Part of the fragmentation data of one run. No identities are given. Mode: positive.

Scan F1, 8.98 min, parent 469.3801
{135.119, 8}
{139.993, 9}
{143.984, 9}
{205.123, 9}
{256.145, 9}
{267.101, 8}
{273.122, 8}
{287.176, 9}
{301.150, 9}
{319.259, 8}
{327.224, 10}
{382.207, 9}
{466.527, 17}
{469.384, 100}

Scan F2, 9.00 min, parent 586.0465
{135.181, 13}
{249.078, 10}
{301.138, 33}
{305.247, 28}
{329.230, 13}
{352.941, 14}
{393.962, 15}
{401.048, 10}
{455.979, 24}
{475.992, 19}
{558.013, 100}
{559.023, 16}
{560.028, 13}
{586.043, 33}

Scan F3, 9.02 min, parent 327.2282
{85.029, 12}
{93.070, 14}
{97.095, 10}
{103.074, 11}
{116.069, 10}
{143.084, 10}
{149.020, 10}
{153.080, 10}
{259.252, 11}
{285.276, 11}
{286.282, 9}
{313.052, 9}
{325.207, 25}
{327.229, 100}

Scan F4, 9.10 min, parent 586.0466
{94.006, 11}
{184.886, 9}
{277.177, 10}
{301.147, 11}
{311.012, 17}
{332.129, 13}
{347.203, 9}
{393.972, 12}
{433.261, 9}
{455.980, 13}
{475.991, 23}
{558.016, 100}
{559.017, 22}
{586.048, 28}

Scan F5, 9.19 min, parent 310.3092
{97.103, 6}
{99.083, 7}
{102.090, 7}
{109.101, 10}
{113.086, 8}
{122.057, 6}
{125.099, 7}
{142.121, 11}
{150.138, 6}
{179.046, 6}
{257.125, 6}
{270.196, 6}
{284.294, 7}
{310.309, 100}

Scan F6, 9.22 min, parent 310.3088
{81.081, 14}
{93.068, 15}
{116.107, 28}
{119.088, 19}
{130.124, 18}
{131.083, 18}
{144.137, 14}
{145.110, 16}
{149.020, 15}
{173.104, 21}
{221.185, 16}
{252.224, 17}
{257.259, 15}
{310.308, 100}

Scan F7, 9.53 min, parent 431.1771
{123.082, 3}
{143.017, 3}
{145.069, 3}
{163.154, 3}
{214.008, 3}
{301.250, 3}
{372.807, 3}
{391.283, 4}
{398.313, 3}
{401.211, 3}
{415.143, 12}
{416.151, 8}
{417.147, 5}
{431.177, 100}

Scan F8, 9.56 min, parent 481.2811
{123.124, 11}
{137.913, 11}
{151.116, 11}
{171.007, 11}
{177.089, 11}
{223.203, 12}
{247.855, 10}
{273.158, 12}
{315.240, 11}
{329.172, 11}
{347.188, 11}
{401.342, 11}
{407.273, 11}
{481.280, 100}

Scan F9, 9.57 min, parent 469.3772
{56.006, 9}
{97.066, 9}
{104.973, 11}
{105.077, 10}
{114.094, 12}
{149.058, 9}
{246.078, 9}
{287.168, 17}
{327.231, 9}
{341.214, 11}
{377.230, 9}
{466.533, 10}
{467.536, 10}
{469.382, 100}

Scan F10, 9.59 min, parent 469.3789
{95.086, 7}
{104.972, 6}
{156.025, 6}
{169.108, 5}
{170.016, 6}
{172.130, 5}
{176.116, 5}
{177.094, 6}
{247.249, 8}
{287.168, 8}
{466.531, 6}
{467.486, 6}
{467.529, 7}
{469.382, 100}

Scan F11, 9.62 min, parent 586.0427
{107.086, 6}
{125.992, 6}
{189.162, 6}
{204.969, 6}
{267.943, 6}
{287.946, 13}
{349.963, 9}
{393.969, 12}
{427.245, 6}
{455.983, 15}
{475.993, 15}
{558.016, 100}
{559.013, 28}
{586.041, 25}

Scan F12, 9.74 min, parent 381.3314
{107.086, 13}
{119.086, 9}
{120.092, 9}
{123.117, 16}
{126.971, 9}
{133.100, 15}
{151.115, 9}
{268.255, 9}
{289.212, 9}
{299.197, 9}
{307.203, 9}
{338.330, 16}
{379.259, 21}
{381.330, 100}

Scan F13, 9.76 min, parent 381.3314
{89.094, 16}
{94.075, 12}
{95.086, 13}
{109.103, 28}
{123.117, 13}
{137.134, 12}
{147.087, 13}
{214.060, 12}
{235.084, 13}
{270.127, 13}
{303.306, 29}
{338.337, 15}
{340.352, 26}
{381.331, 100}

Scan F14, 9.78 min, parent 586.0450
{125.988, 12}
{179.110, 8}
{248.982, 9}
{329.964, 9}
{351.009, 8}
{393.966, 18}
{455.987, 11}
{475.990, 32}
{558.015, 100}
{559.022, 14}
{560.019, 9}
{583.425, 9}
{584.458, 8}
{586.043, 52}

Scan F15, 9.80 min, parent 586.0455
{123.994, 8}
{149.034, 10}
{167.041, 9}
{198.148, 9}
{373.958, 10}
{393.964, 15}
{455.986, 15}
{475.989, 28}
{476.988, 9}
{494.007, 13}
{541.406, 11}
{558.018, 100}
{559.021, 9}
{586.047, 48}

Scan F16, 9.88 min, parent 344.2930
{95.083, 16}
{105.033, 12}
{107.093, 14}
{111.061, 11}
{120.047, 12}
{133.101, 12}
{185.094, 11}
{212.133, 14}
{223.173, 10}
{233.852, 12}
{281.189, 12}
{328.262, 13}
{329.265, 15}
{344.294, 100}

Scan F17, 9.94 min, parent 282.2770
{95.090, 37}
{97.103, 55}
{107.086, 58}
{134.095, 59}
{149.023, 46}
{150.027, 100}
{157.099, 56}
{175.118, 71}
{199.114, 68}
{201.132, 58}
{220.872, 53}
{225.164, 61}
{227.149, 37}
{269.185, 58}

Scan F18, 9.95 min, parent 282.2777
{77.043, 73}
{109.099, 94}
{121.100, 97}
{134.095, 98}
{135.115, 82}
{149.021, 100}
{173.099, 69}
{185.130, 82}
{197.134, 85}
{210.126, 82}
{213.159, 78}
{225.127, 78}
{241.154, 81}
{264.149, 72}

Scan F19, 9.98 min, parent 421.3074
{99.081, 3}
{149.022, 15}
{150.023, 3}
{158.993, 4}
{160.005, 2}
{258.177, 3}
{280.108, 3}
{309.184, 13}
{310.189, 6}
{311.191, 3}
{365.245, 34}
{365.310, 3}
{366.247, 8}
{421.307, 100}

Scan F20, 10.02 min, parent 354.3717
{93.070, 14}
{95.088, 13}
{107.086, 12}
{130.126, 13}
{130.169, 16}
{159.114, 14}
{184.173, 12}
{195.135, 12}
{214.255, 12}
{215.134, 13}
{227.143, 12}
{284.295, 33}
{352.355, 37}
{354.369, 100}

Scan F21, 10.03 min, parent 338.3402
{93.073, 11}
{94.075, 15}
{95.088, 12}
{98.069, 12}
{100.076, 10}
{102.088, 11}
{110.070, 11}
{111.122, 11}
{149.132, 13}
{192.104, 10}
{223.205, 14}
{296.343, 11}
{298.312, 10}
{338.341, 100}

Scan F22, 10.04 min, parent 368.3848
{123.086, 11}
{137.125, 11}
{165.127, 10}
{183.183, 25}
{199.961, 12}
{200.200, 48}
{201.201, 11}
{211.144, 17}
{288.237, 10}
{327.230, 26}
{328.232, 17}
{349.320, 35}
{366.370, 12}
{368.385, 100}

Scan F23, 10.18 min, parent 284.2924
{95.087, 100}
{107.087, 64}
{119.083, 69}
{121.102, 65}
{135.079, 65}
{145.101, 84}
{155.085, 72}
{159.117, 78}
{185.879, 60}
{199.147, 64}
{201.126, 83}
{210.885, 98}
{282.219, 75}
{284.292, 62}

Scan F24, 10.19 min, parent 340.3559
{86.106, 5}
{88.078, 8}
{95.085, 4}
{114.092, 7}
{116.107, 12}
{130.123, 7}
{131.085, 6}
{135.117, 4}
{139.110, 4}
{144.942, 4}
{244.093, 4}
{284.314, 4}
{338.339, 10}
{340.355, 100}

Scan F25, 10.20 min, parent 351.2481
{86.097, 100}
{109.103, 67}
{113.077, 61}
{121.103, 61}
{137.141, 61}
{140.105, 60}
{145.098, 60}
{149.134, 59}
{171.156, 55}
{201.165, 60}
{265.087, 61}
{284.298, 58}
{289.060, 58}
{349.338, 81}

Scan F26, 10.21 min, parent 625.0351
{393.969, 3}
{413.975, 2}
{415.970, 2}
{455.985, 3}
{475.990, 4}
{477.987, 5}
{540.004, 13}
{541.007, 4}
{558.014, 4}
{622.028, 100}
{623.030, 33}

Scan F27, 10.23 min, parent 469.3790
{105.092, 5}
{115.077, 6}
{139.108, 5}
{153.129, 7}
{157.107, 6}
{165.085, 6}
{198.073, 6}
{213.038, 6}
{287.173, 8}
{426.370, 7}
{426.465, 6}
{440.081, 5}
{466.530, 9}
{469.384, 100}

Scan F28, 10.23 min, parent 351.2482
{86.099, 57}
{93.068, 56}
{97.066, 57}
{142.123, 51}
{151.035, 54}
{165.130, 46}
{201.123, 45}
{201.159, 57}
{245.094, 45}
{262.147, 47}
{275.271, 48}
{284.295, 100}
{290.250, 58}
{305.207, 54}

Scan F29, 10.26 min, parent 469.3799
{104.972, 6}
{106.985, 5}
{133.100, 5}
{142.977, 5}
{165.092, 14}
{201.029, 5}
{217.163, 5}
{297.279, 5}
{339.183, 5}
{430.380, 11}
{466.525, 7}
{467.366, 6}
{467.536, 6}
{469.383, 100}

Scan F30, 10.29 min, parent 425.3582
{96.091, 10}
{135.114, 8}
{139.111, 7}
{155.011, 8}
{165.130, 8}
{167.005, 10}
{170.994, 14}
{180.995, 8}
{185.016, 13}
{191.042, 12}
{200.115, 8}
{247.123, 7}
{423.316, 8}
{425.357, 100}

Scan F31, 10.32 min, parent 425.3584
{116.971, 18}
{123.120, 12}
{140.992, 17}
{157.179, 12}
{172.987, 11}
{174.990, 14}
{190.016, 14}
{201.003, 15}
{203.020, 18}
{219.145, 11}
{270.837, 11}
{387.186, 12}
{422.315, 14}
{425.358, 100}

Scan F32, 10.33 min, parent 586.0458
{176.019, 9}
{187.114, 8}
{205.000, 8}
{248.982, 8}
{279.209, 8}
{285.042, 10}
{393.965, 10}
{455.991, 17}
{475.985, 28}
{493.996, 12}
{558.013, 100}
{559.017, 25}
{560.021, 14}
{586.049, 29}

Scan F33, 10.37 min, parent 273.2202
{105.072, 29}
{107.086, 20}
{110.083, 15}
{148.090, 35}
{159.087, 16}
{173.099, 20}
{176.122, 15}
{187.116, 20}
{188.116, 21}
{203.144, 18}
{213.126, 15}
{256.261, 18}
{271.214, 18}
{273.221, 100}

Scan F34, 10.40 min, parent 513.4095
{95.084, 8}
{244.935, 7}
{256.259, 10}
{258.274, 7}
{283.262, 27}
{287.171, 13}
{319.809, 8}
{325.802, 9}
{336.805, 13}
{337.808, 9}
{363.780, 10}
{469.376, 22}
{470.386, 7}
{513.412, 100}

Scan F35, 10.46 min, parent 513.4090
{45.920, 9}
{97.101, 10}
{174.990, 9}
{200.864, 9}
{230.246, 9}
{256.266, 12}
{283.173, 10}
{283.262, 22}
{287.170, 13}
{423.126, 9}
{433.370, 10}
{453.785, 10}
{469.373, 33}
{513.413, 100}

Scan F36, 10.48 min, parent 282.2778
{111.080, 27}
{115.964, 69}
{175.110, 35}
{192.874, 40}
{202.866, 58}
{210.884, 100}
{215.887, 39}
{220.869, 59}
{228.893, 62}
{233.898, 27}
{238.878, 49}
{242.162, 29}
{243.204, 27}
{251.910, 33}

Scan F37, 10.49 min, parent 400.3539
{98.983, 7}
{115.967, 11}
{117.960, 8}
{137.013, 8}
{185.173, 7}
{198.070, 8}
{209.991, 8}
{219.059, 7}
{234.135, 7}
{262.811, 8}
{269.948, 8}
{330.978, 10}
{398.344, 8}
{400.355, 100}

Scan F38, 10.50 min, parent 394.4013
{121.100, 10}
{135.057, 10}
{149.021, 14}
{173.014, 17}
{174.992, 12}
{199.005, 11}
{212.146, 16}
{212.197, 10}
{216.119, 9}
{233.126, 11}
{303.230, 12}
{322.251, 21}
{349.188, 15}
{394.401, 100}

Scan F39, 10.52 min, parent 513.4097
{124.083, 7}
{135.066, 7}
{181.948, 7}
{256.263, 11}
{257.266, 8}
{283.262, 12}
{284.958, 6}
{311.293, 8}
{316.247, 7}
{327.232, 9}
{336.800, 13}
{348.323, 6}
{511.381, 8}
{513.410, 100}

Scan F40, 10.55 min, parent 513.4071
{109.080, 9}
{163.047, 7}
{179.155, 8}
{190.899, 8}
{256.264, 16}
{283.256, 11}
{318.791, 10}
{363.789, 9}
{381.805, 11}
{395.436, 8}
{469.378, 8}
{470.384, 9}
{471.381, 8}
{513.411, 100}

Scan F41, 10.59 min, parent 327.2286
{115.964, 16}
{116.976, 10}
{192.870, 12}
{212.877, 10}
{215.888, 23}
{217.885, 15}
{228.894, 14}
{233.901, 18}
{238.879, 20}
{240.874, 14}
{243.884, 17}
{261.892, 10}
{325.216, 16}
{327.229, 100}

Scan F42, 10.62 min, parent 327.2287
{117.959, 17}
{192.874, 11}
{215.889, 23}
{217.884, 15}
{220.869, 25}
{228.896, 16}
{232.855, 14}
{233.899, 21}
{235.900, 14}
{238.879, 11}
{243.884, 12}
{263.890, 13}
{325.211, 18}
{327.228, 100}

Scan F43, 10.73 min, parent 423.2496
{116.970, 44}
{145.013, 51}
{158.994, 44}
{170.996, 100}
{173.010, 48}
{174.991, 88}
{185.012, 56}
{187.027, 52}
{189.006, 70}
{195.070, 46}
{199.000, 59}
{199.026, 67}
{341.199, 71}
{359.204, 46}

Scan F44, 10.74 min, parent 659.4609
{191.073, 11}
{206.192, 11}
{211.090, 12}
{281.186, 10}
{327.221, 10}
{363.187, 10}
{365.139, 10}
{419.174, 10}
{420.265, 14}
{491.281, 13}
{492.367, 10}
{655.415, 10}
{657.507, 13}
{659.461, 100}

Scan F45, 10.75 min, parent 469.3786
{83.082, 5}
{104.972, 6}
{139.989, 5}
{161.000, 6}
{189.008, 7}
{199.027, 8}
{209.085, 5}
{251.128, 5}
{271.122, 5}
{287.174, 21}
{288.178, 5}
{299.130, 7}
{466.530, 5}
{469.383, 100}

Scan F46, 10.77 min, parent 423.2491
{130.998, 47}
{152.994, 53}
{158.998, 62}
{167.037, 41}
{170.994, 68}
{173.010, 68}
{174.989, 100}
{184.983, 48}
{187.004, 42}
{187.027, 63}
{189.008, 92}
{199.024, 52}
{201.024, 57}
{203.024, 52}

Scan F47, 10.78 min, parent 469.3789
{97.102, 5}
{99.086, 5}
{178.988, 5}
{185.041, 6}
{199.024, 8}
{203.022, 7}
{209.085, 5}
{227.060, 5}
{259.100, 7}
{287.174, 17}
{317.284, 5}
{340.192, 5}
{460.167, 5}
{469.385, 100}

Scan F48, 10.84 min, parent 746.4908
{84.045, 14}
{351.257, 13}
{439.211, 17}
{440.208, 12}
{495.264, 100}
{496.268, 29}
{551.327, 72}
{552.333, 49}
{607.388, 83}
{607.495, 12}
{608.390, 55}
{609.383, 12}
{663.451, 80}
{664.450, 26}

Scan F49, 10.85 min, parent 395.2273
{134.095, 37}
{145.017, 38}
{158.993, 43}
{167.036, 38}
{170.995, 57}
{173.013, 51}
{174.989, 100}
{176.985, 37}
{184.984, 39}
{185.011, 36}
{189.010, 39}
{199.002, 35}
{199.028, 30}
{313.168, 50}

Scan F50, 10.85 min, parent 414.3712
{97.027, 6}
{114.092, 6}
{119.085, 5}
{121.108, 4}
{135.084, 4}
{160.079, 4}
{205.118, 4}
{235.024, 4}
{246.197, 4}
{301.140, 6}
{312.213, 4}
{371.217, 5}
{388.107, 5}
{414.372, 100}

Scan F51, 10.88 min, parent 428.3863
{144.991, 7}
{145.028, 7}
{170.997, 9}
{176.987, 9}
{183.046, 8}
{185.015, 9}
{187.003, 6}
{189.007, 8}
{217.032, 8}
{345.191, 7}
{425.359, 10}
{426.295, 7}
{426.367, 12}
{428.388, 100}

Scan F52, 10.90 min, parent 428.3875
{119.995, 8}
{130.995, 7}
{167.037, 7}
{170.998, 8}
{171.040, 9}
{199.026, 11}
{203.022, 8}
{213.044, 9}
{217.040, 15}
{262.979, 8}
{285.190, 10}
{425.354, 10}
{426.361, 17}
{428.388, 100}

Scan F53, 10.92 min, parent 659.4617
{138.039, 5}
{227.135, 5}
{327.218, 4}
{373.229, 4}
{383.139, 8}
{419.251, 7}
{437.305, 4}
{439.203, 10}
{491.270, 6}
{495.264, 17}
{551.325, 10}
{607.392, 6}
{657.487, 4}
{659.462, 100}

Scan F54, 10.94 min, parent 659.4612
{95.087, 3}
{211.145, 3}
{247.208, 6}
{291.227, 4}
{328.239, 3}
{419.252, 7}
{420.262, 4}
{439.201, 11}
{439.269, 5}
{491.268, 4}
{495.264, 12}
{551.329, 7}
{607.395, 6}
{659.461, 100}

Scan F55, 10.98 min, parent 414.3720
{117.019, 17}
{119.086, 28}
{131.974, 14}
{136.977, 15}
{139.092, 15}
{141.986, 14}
{144.075, 15}
{155.051, 13}
{193.778, 14}
{285.066, 14}
{301.111, 18}
{301.134, 17}
{303.100, 14}
{414.371, 100}

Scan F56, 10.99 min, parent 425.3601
{98.977, 19}
{153.021, 14}
{156.979, 18}
{170.998, 41}
{173.011, 18}
{174.991, 52}
{184.984, 23}
{185.011, 20}
{185.048, 16}
{189.006, 27}
{190.998, 15}
{195.072, 15}
{199.026, 25}
{425.359, 100}

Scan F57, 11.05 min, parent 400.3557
{115.965, 29}
{116.974, 20}
{117.960, 22}
{133.971, 19}
{171.045, 15}
{172.130, 14}
{178.983, 19}
{215.037, 15}
{247.933, 18}
{352.676, 19}
{375.961, 14}
{385.332, 15}
{395.966, 14}
{400.355, 100}

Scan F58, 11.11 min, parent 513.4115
{95.087, 6}
{148.976, 6}
{151.063, 7}
{229.165, 6}
{256.262, 17}
{283.259, 13}
{343.218, 12}
{345.199, 7}
{368.179, 7}
{456.372, 7}
{469.378, 13}
{511.361, 7}
{511.422, 8}
{513.411, 100}

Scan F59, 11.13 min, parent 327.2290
{115.964, 11}
{202.866, 15}
{210.886, 11}
{212.879, 14}
{215.889, 14}
{220.871, 12}
{233.899, 21}
{238.878, 12}
{243.881, 12}
{256.889, 18}
{261.895, 12}
{263.890, 12}
{325.213, 14}
{327.229, 100}

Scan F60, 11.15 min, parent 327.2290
{202.865, 9}
{215.890, 33}
{217.882, 11}
{220.869, 21}
{228.893, 13}
{230.874, 11}
{233.898, 22}
{234.900, 8}
{238.879, 17}
{240.873, 14}
{243.884, 11}
{245.879, 8}
{325.212, 11}
{327.229, 100}

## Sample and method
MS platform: maXis
This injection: run type: blank
Project: Cave Bacteria Metabolic Profiling
Repository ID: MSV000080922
